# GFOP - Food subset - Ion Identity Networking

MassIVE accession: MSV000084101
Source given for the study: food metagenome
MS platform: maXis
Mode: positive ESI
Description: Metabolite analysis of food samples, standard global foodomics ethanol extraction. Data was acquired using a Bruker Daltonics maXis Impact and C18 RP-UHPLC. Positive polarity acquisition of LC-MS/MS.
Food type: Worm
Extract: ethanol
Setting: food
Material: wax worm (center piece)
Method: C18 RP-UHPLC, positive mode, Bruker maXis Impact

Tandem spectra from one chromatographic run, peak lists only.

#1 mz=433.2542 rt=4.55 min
{"peaks": [[106.0510, 13], [236.2008, 14], [259.1886, 10], [264.1953, 100], [265.1992, 19], [282.2055, 68], [283.2115, 12], [310.2015, 29], [328.2117, 34], [415.2425, 11]]}

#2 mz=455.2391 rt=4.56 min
{"peaks": [[262.1779, 11], [306.2024, 8], [332.1852, 8], [350.1949, 30], [368.2032, 29], [369.2107, 6], [393.2358, 11], [437.2258, 41], [438.2249, 13], [455.2364, 100]]}

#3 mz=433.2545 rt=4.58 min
{"peaks": [[106.0502, 20], [236.1996, 16], [259.1889, 6], [264.1956, 100], [265.1968, 23], [282.2047, 59], [283.2083, 13], [310.2004, 21], [311.2068, 7], [328.2125, 37]]}

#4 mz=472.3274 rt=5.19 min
{"peaks": [[85.0300, 11], [102.0902, 8], [109.1031, 8], [123.1179, 7], [144.1004, 9], [293.2149, 9], [472.3273, 100]]}

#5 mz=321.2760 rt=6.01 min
{"peaks": [[127.0742, 5], [209.1508, 100], [210.1524, 12], [321.2761, 18]]}

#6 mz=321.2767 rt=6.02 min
{"peaks": [[127.0713, 4], [139.0713, 5], [209.1497, 100], [210.1551, 11], [321.2763, 10]]}

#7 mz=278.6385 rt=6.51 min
{"peaks": [[104.1073, 61], [124.9996, 18], [131.0020, 21], [136.9301, 19], [139.0294, 20], [184.0729, 100], [190.9600, 24], [198.9683, 28], [216.9779, 38], [228.9800, 19]]}

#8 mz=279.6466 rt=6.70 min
{"peaks": [[86.0974, 22], [104.1076, 23], [124.9996, 59], [154.9423, 16], [180.9579, 18], [181.0265, 22], [184.0734, 100], [198.9673, 22], [216.9769, 23], [240.0976, 31]]}

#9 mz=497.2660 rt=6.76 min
{"peaks": [[195.0037, 7], [228.9770, 6], [337.2038, 10], [337.2731, 26], [439.2217, 8], [455.1864, 11], [457.2319, 64], [458.2378, 12], [473.1981, 100], [474.2010, 26]]}

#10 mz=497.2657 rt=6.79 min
{"peaks": [[195.0029, 11], [337.2054, 14], [337.2732, 39], [377.2711, 8], [439.2216, 14], [455.1839, 11], [457.2310, 100], [458.2358, 16], [473.1976, 81], [474.2038, 24]]}

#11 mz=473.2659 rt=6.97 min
{"peaks": [[195.0034, 12], [308.9435, 11], [313.2732, 43], [314.2740, 6], [353.2660, 8], [415.2214, 12], [433.2321, 100], [434.2360, 17], [449.1960, 18], [467.2062, 15]]}

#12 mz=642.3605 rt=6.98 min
{"peaks": [[122.0597, 12], [140.0704, 12], [152.0699, 11], [188.0918, 29], [220.0370, 8], [339.2892, 100], [340.2923, 26], [540.3089, 14], [558.3193, 43], [559.3232, 20]]}
